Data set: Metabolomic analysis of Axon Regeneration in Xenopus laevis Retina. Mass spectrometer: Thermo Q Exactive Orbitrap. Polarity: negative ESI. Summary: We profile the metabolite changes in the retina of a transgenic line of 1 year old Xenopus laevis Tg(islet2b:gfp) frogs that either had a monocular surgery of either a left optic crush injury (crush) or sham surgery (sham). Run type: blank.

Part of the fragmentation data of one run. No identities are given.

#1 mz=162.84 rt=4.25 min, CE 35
118.99 7
162.84 100

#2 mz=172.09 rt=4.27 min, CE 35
117.00 1
128.88 1
131.06 2
145.00 3
156.06 61
157.06 6
170.07 1
172.09 100

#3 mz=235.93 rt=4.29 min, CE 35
61.99 100
86.17 2
87.70 2
87.92 12
91.88 3
102.95 6
103.92 26
104.93 3
105.93 2
123.95 3
125.90 5
134.86 3
136.86 8
146.94 7
158.78 2
158.95 2
158.96 2
165.58 2
196.20 2
196.35 2
200.12 6
223.09 2

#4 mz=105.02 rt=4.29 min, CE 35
59.01 100
60.02 2

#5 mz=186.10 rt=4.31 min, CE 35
57.97 9
59.01 3
61.99 27
62.01 1
68.99 9
87.70 2
87.70 2
87.70 1
91.87 2
102.92 2
112.98 15
125.10 9
139.87 8
140.87 6
142.89 2
142.94 5
156.06 30
157.06 3
157.88 4
159.01 4
185.84 3
186.10 100

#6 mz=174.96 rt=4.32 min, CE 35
59.01 1
61.99 2
84.94 2
87.69 1
87.70 1
118.96 27
119.00 2
129.05 6
130.87 4
146.96 100
147.00 7
147.96 2
158.06 2
161.95 2
174.83 3
174.96 8

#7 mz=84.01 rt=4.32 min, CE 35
52.89 12
53.03 12
53.57 12
54.91 11
56.05 12
64.13 15
68.95 100
72.09 12
74.77 13
83.96 19

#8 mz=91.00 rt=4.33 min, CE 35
54.83 45
62.05 62
70.64 54
77.64 62
86.84 53
87.62 52
87.69 64
87.70 78
87.70 100

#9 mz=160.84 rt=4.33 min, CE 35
103.99 1
104.98 3
131.98 1
132.98 8
160.84 100
161.07 1

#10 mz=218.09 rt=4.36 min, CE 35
156.06 22
157.06 1
172.09 100
173.09 6

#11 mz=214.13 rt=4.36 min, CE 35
61.99 3
61.99 2
64.44 2
75.52 2
87.70 4
91.87 3
91.88 3
94.09 2
114.93 5
116.93 4
122.89 7
125.90 2
156.06 48
158.85 2
172.09 3
177.90 3
186.90 3
195.60 2
195.84 2
195.91 2
196.09 2
214.13 100

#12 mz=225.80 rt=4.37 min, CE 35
87.69 1
123.90 29
125.90 100
126.90 6
127.90 29
136.86 1
181.01 1
225.80 22

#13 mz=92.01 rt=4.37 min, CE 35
54.97 43
59.01 76
60.99 35
64.50 40
69.26 36
77.34 46
87.70 100
87.70 70

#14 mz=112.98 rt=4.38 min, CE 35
68.99 100
112.98 6

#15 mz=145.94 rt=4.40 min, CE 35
57.97 43
65.56 3
83.05 6
87.70 4
87.92 40
90.93 5
98.02 5
101.02 7
101.06 6
101.95 37
102.03 3
102.90 21
102.92 100
102.95 22
103.92 14
105.93 7
110.04 3
116.03 4
117.95 5
118.96 10
119.91 6
123.95 14

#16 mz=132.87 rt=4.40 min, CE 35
132.87 100

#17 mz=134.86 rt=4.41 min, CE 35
89.02 1
134.86 100

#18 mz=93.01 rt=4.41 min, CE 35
50.75 31
53.54 31
54.04 30
54.22 27
63.61 31
65.86 29
66.00 39
70.65 26
73.81 32
75.24 30
80.13 33
81.02 30
81.10 37
84.14 34
87.70 100
89.39 33
92.93 48

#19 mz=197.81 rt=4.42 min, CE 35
160.84 37
162.84 100
163.84 2
197.81 71

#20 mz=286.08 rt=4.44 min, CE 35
68.99 70
84.95 3
87.69 1
91.87 1
112.98 100

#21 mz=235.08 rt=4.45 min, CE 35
61.99 100
87.92 5
91.88 2
102.95 3
103.92 11
104.93 1
123.95 1
134.86 4
136.86 3
146.94 4
158.94 1
200.12 1
234.76 1

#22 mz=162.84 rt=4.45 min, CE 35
118.99 4
162.84 100

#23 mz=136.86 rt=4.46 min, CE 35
91.00 2
93.03 2
136.86 100
137.02 1

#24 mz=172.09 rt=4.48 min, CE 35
128.88 1
131.06 2
145.00 2
156.06 52
157.06 5
170.07 1
172.09 100

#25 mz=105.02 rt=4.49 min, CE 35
59.01 100
60.02 2
105.04 1

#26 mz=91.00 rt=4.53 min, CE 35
52.87 28
62.04 47
64.08 30
64.24 31
68.81 33
70.71 30
77.87 31
79.83 33
82.44 32
87.71 100
87.71 44

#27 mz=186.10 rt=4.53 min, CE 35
57.97 10
59.01 3
59.97 1
61.99 10
68.99 4
87.70 4
87.70 1
102.92 2
112.98 6
125.10 9
129.05 2
134.80 1
139.87 10
140.87 1
142.86 2
142.94 3
156.06 31
157.06 3
157.88 5
159.01 3
185.84 3
186.10 100

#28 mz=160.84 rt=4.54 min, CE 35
104.98 2
132.98 4
160.84 100
161.07 1

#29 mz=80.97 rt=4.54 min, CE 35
50.96 40
52.47 44
58.20 48
60.20 40
62.07 46
68.31 43
69.27 42
69.51 43
80.92 100
80.97 68

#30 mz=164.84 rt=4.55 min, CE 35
63.00 1
91.00 1
136.93 2
164.84 100
